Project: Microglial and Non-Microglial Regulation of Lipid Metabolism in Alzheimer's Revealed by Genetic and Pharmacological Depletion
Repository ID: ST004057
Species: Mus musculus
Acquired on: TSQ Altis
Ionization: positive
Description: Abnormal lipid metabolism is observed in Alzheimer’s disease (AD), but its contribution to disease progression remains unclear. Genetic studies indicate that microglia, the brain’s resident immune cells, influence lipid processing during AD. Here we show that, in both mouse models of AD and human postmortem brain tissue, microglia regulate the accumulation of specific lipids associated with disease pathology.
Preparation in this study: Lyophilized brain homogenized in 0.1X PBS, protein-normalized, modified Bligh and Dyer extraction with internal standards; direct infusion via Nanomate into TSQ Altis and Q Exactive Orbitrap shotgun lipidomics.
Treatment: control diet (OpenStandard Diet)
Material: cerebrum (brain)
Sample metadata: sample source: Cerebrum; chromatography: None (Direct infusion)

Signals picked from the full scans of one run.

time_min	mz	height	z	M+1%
5.86	606.0	1.7e5	-	-
5.88	856.0	2.0e5	-	-
5.88	979.2	1.9e5	-	-
5.88	656.2	1.8e5	-	-
5.88	866.0	1.5e5	-	-
5.89	689.8	2.0e5	-	-
5.89	648.6	1.9e5	-	-
5.89	611.8	1.9e5	-	-
5.89	649.5	1.9e5	-	-
5.89	671.6	1.9e5	-	-
5.89	975.6	1.6e5	-	-
5.89	657.9	1.6e5	-	-
5.89	651.1	1.6e5	-	-
5.91	939.9	1.9e5	-	-
5.91	700.2	1.8e5	-	-
5.91	614.8	1.8e5	-	-
5.91	996.1	1.8e5	-	-
5.92	636.2	1.9e5	-	-
5.92	948.8	1.8e5	-	-
5.92	938.0	1.7e5	-	-
5.93	961.9	2.0e5	-	-
5.93	616.1	1.9e5	-	-
5.93	977.9	1.9e5	-	-
5.93	917.8	1.9e5	-	-
5.93	604.1	1.7e5	-	-
5.93	678.2	1.7e5	-	-
5.95	689.4	2.0e5	-	-
5.95	609.1	1.9e5	-	-
5.95	993.1	1.7e5	-	-
5.95	601.9	1.4e5	-	-
5.96	956.2	1.9e5	-	-
5.96	629.8	1.8e5	-	-
5.97	600.8	1.6e5	-	-
5.97	980.9	1.3e5	-	-
5.99	932.2	2.0e5	-	-
5.99	928.1	1.9e5	-	-
5.99	926.0	1.8e5	-	-
5.99	994.4	1.8e5	-	-
5.99	706.2	1.5e5	-	-
6.00	964.2	2.0e5	-	-
6.00	661.2	2.0e5	-	-
6.00	602.5	2.0e5	-	-
6.00	640.5	2.0e5	-	-
6.00	672.1	1.9e5	-	-
6.01	988.5	2.0e5	-	-
6.01	969.1	2.0e5	-	-
6.01	635.8	2.0e5	-	-
6.01	943.6	1.9e5	-	-
6.01	644.1	1.9e5	-	-
6.01	979.2	1.8e5	-	-
6.01	605.5	1.8e5	-	-
6.01	654.2	1.5e5	-	-
6.03	627.5	2.0e5	-	-
6.03	677.8	1.9e5	-	-
6.03	690.2	1.8e5	-	-
6.03	978.3	1.7e5	-	-
6.04	634.2	2.0e5	-	-
6.04	907.4	1.9e5	-	-
6.04	650.3	1.8e5	-	-
6.05	946.6	2.0e5	-	-
6.05	942.8	1.9e5	-	-
6.05	982.2	1.8e5	-	-
6.07	909.6	2.0e5	-	-
6.07	935.3	2.0e5	-	-
6.07	702.3	2.0e5	-	-
6.07	989.2	1.9e5	-	-
6.07	719.0	1.9e5	-	-
6.07	960.1	1.8e5	-	-
6.07	998.5	1.7e5	-	-
6.08	893.3	2.0e5	-	-
6.08	652.4	2.0e5	-	-
6.08	920.3	1.9e5	-	-
6.08	606.5	1.8e5	-	-
6.08	636.2	1.8e5	-	-
6.09	624.3	1.9e5	-	-
6.09	947.6	1.9e5	-	-
6.09	931.3	1.8e5	-	-
6.11	965.7	2.0e5	-	-
6.11	953.4	2.0e5	-	-
6.11	948.6	1.9e5	-	-
6.11	977.8	1.5e5	-	-
6.12	715.5	2.0e5	-	-
6.12	629.0	2.0e5	-	-
6.12	895.1	1.7e5	-	-
6.13	976.1	1.9e5	-	-
6.13	666.0	1.7e5	-	-
6.13	602.0	1.3e5	-	-
6.15	655.8	1.9e5	-	-
6.15	882.8	1.9e5	-	-
6.15	943.3	1.8e5	-	-
6.15	643.7	1.7e5	-	-
6.15	969.3	1.7e5	-	-
6.16	880.0	2.0e5	-	-
6.16	661.6	2.0e5	-	-
6.16	617.5	1.9e5	-	-
6.16	698.8	1.9e5	-	-
6.16	602.3	1.6e5	-	-
6.16	622.0	1.3e5	-	-
6.17	979.1	2.0e5	-	-
6.19	974.3	2.0e5	-	-
6.19	618.5	1.9e5	-	-
6.19	644.0	1.7e5	-	-
6.20	650.2	1.8e5	-	-
6.20	905.1	1.6e5	-	-
6.21	678.5	1.9e5	-	-
6.21	606.4	1.2e5	-	-
6.23	991.1	2.0e5	-	-
6.23	611.7	2.0e5	-	-
6.24	626.7	2.0e5	-	-
6.24	973.3	2.0e5	-	-
6.24	616.0	1.9e5	-	-
6.24	954.4	1.9e5	-	-
6.24	649.9	1.6e5	-	-
6.25	699.3	2.0e5	-	-
6.25	869.9	2.0e5	-	-
6.25	948.3	2.0e5	-	-
6.25	984.3	1.9e5	-	-
6.25	688.0	1.9e5	-	-
6.25	917.3	1.9e5	1	89
6.25	664.1	1.9e5	-	-
6.25	978.9	1.8e5	-	-
6.27	893.2	2.0e5	-	-
6.27	967.3	1.9e5	-	-
6.27	977.8	1.8e5	-	-
6.27	987.0	1.8e5	-	-
6.27	628.1	1.2e5	-	-
6.28	607.7	1.7e5	-	-
6.28	606.7	1.6e5	-	-
6.29	655.0	1.7e5	-	-
6.29	936.1	1.7e5	-	-
6.31	658.0	1.7e5	-	-
6.31	911.0	1.7e5	-	-
6.32	863.8	1.9e5	-	-
6.32	956.3	1.8e5	-	-
6.33	988.1	2.0e5	-	-
6.33	625.0	2.0e5	-	-
6.33	908.8	2.0e5	-	-
6.33	605.0	1.9e5	-	-
6.33	917.5	1.9e5	-	-
6.33	664.9	1.9e5	-	-
6.33	639.9	1.9e5	-	-
6.33	969.1	1.9e5	-	-
6.33	608.4	1.5e5	-	-
6.35	994.1	1.7e5	-	-
6.35	606.0	1.3e5	-	-
6.36	980.2	2.0e5	-	-
6.36	666.1	1.5e5	-	-
6.37	932.6	2.0e5	-	-
6.37	928.8	1.9e5	-	-
6.37	627.8	1.9e5	-	-
6.37	615.7	1.7e5	-	-
6.37	975.3	1.6e5	-	-
6.37	939.0	1.6e5	-	-
6.39	714.0	2.0e5	-	-
6.39	977.5	1.9e5	-	-
6.39	685.2	1.9e5	-	-
6.39	880.0	1.9e5	1	85
6.39	656.1	1.9e5	-	-
6.39	646.2	1.8e5	-	-
6.40	650.6	2.0e5	-	-
6.40	963.8	2.0e5	-	-
6.40	727.1	1.9e5	-	-
6.40	886.2	1.9e5	-	-
6.40	686.8	1.9e5	-	-
6.40	648.5	1.8e5	-	-
6.40	927.0	1.1e5	-	-
6.41	929.2	1.7e5	-	-
6.41	608.0	1.6e5	-	-
6.41	602.6	1.3e5	-	-
6.43	647.3	1.8e5	-	-
6.44	986.6	1.9e5	-	-
6.44	957.9	1.9e5	-	-
6.44	988.9	1.9e5	-	-
6.44	621.7	1.8e5	-	-
6.44	946.3	1.7e5	-	-
6.44	619.7	1.7e5	-	-
6.44	662.1	1.2e5	-	-
6.45	630.0	2.0e5	-	-
6.45	690.3	1.8e5	-	-
6.45	600.9	1.8e5	-	-
6.45	612.1	1.6e5	-	-
6.45	948.0	1.5e5	-	-
6.45	963.0	1.3e5	-	-
6.47	891.2	2.0e5	-	-
6.47	641.0	2.0e5	-	-
6.48	953.8	1.6e5	-	-
6.49	670.9	1.9e5	-	-
6.49	984.8	1.9e5	-	-
6.49	662.8	1.6e5	-	-
6.49	610.6	1.6e5	-	-
6.51	906.2	2.0e5	-	-
6.51	720.7	2.0e5	-	-
6.51	687.1	2.0e5	-	-
6.51	928.2	1.9e5	-	-
6.51	882.1	1.9e5	-	-
6.51	628.1	1.8e5	-	-
6.51	967.1	1.6e5	-	-
6.52	660.2	1.9e5	-	-
6.52	685.0	1.9e5	-	-
6.52	875.0	1.9e5	-	-
6.52	642.3	1.6e5	-	-
6.53	961.1	2.0e5	-	-
6.53	665.5	1.9e5	-	-
6.55	728.2	2.0e5	-	-
6.55	891.9	1.9e5	-	-
6.55	667.0	1.9e5	-	-
6.55	614.2	1.8e5	-	-
6.57	887.7	1.9e5	-	-
6.57	916.3	1.7e5	-	-
6.59	962.2	2.0e5	-	-
6.59	646.5	1.9e5	-	-
6.59	945.4	1.9e5	-	-
6.59	904.9	1.9e5	-	-
6.59	971.3	1.8e5	-	-
6.59	643.8	1.8e5	-	-
6.59	648.0	1.6e5	-	-
6.60	603.4	2.0e5	-	-
6.60	889.4	2.0e5	-	-
6.60	622.0	2.0e5	-	-
6.60	714.7	1.6e5	-	-
6.61	931.2	1.9e5	-	-
6.61	954.4	1.9e5	-	-
6.61	612.1	1.5e5	-	-
6.63	646.2	1.6e5	-	-
6.63	686.2	1.4e5	-	-
6.65	646.9	2.0e5	-	-
6.65	640.1	1.9e5	-	-
6.65	606.3	1.9e5	-	-
6.65	657.5	1.9e5	-	-
6.65	985.2	1.6e5	-	-
6.67	982.2	1.8e5	-	-
6.67	944.7	1.8e5	-	-
6.67	702.0	1.7e5	-	-
6.67	935.0	1.7e5	-	-
6.67	607.8	1.4e5	-	-
6.67	966.4	1.3e5	-	-
6.68	963.5	1.9e5	-	-
6.68	853.3	1.9e5	-	-
6.68	902.4	1.9e5	-	-
6.68	625.8	1.5e5	-	-
6.68	602.2	1.5e5	-	-
6.69	920.0	1.9e5	-	-
6.71	690.1	1.9e5	-	-
6.71	617.8	1.6e5	-	-
6.72	649.0	1.9e5	-	-
6.72	904.0	1.8e5	-	-
6.72	685.3	1.8e5	-	-
6.72	977.1	1.7e5	-	-
6.72	984.1	1.5e5	-	-
6.73	657.9	2.0e5	-	-
6.75	605.5	1.9e5	-	-
6.75	895.3	1.8e5	-	-
6.75	673.7	1.1e5	-	-
6.76	933.4	1.9e5	-	-
6.76	676.5	1.9e5	-	-
6.76	894.1	1.8e5	-	-
6.77	956.9	2.0e5	-	-
6.77	984.9	1.9e5	-	-
6.77	656.2	1.7e5	-	-
6.77	644.5	1.6e5	-	-
6.79	624.5	2.0e5	-	-
6.80	918.1	1.9e5	-	-
6.80	953.8	1.9e5	-	-
6.81	893.5	2.0e5	-	-
6.81	652.6	2.0e5	-	-
6.81	642.0	1.9e5	-	-
6.81	665.0	1.7e5	-	-
6.83	602.7	1.9e5	-	-
6.83	996.1	1.9e5	-	-
6.83	662.5	1.7e5	-	-
6.84	985.2	1.9e5	-	-
6.84	967.4	1.8e5	-	-
6.84	668.7	1.8e5	-	-
6.85	941.8	2.0e5	-	-
6.85	698.1	1.7e5	-	-
6.87	875.0	1.8e5	-	-
6.87	874.2	1.8e5	-	-
6.87	929.5	1.8e5	-	-
6.89	655.1	2.0e5	-	-
6.89	934.3	2.0e5	-	-
6.89	618.6	1.9e5	-	-
6.89	950.1	1.6e5	-	-
6.89	719.2	1.6e5	-	-
6.91	628.2	1.9e5	-	-
6.92	902.0	1.9e5	-	-
6.93	893.7	1.9e5	-	-
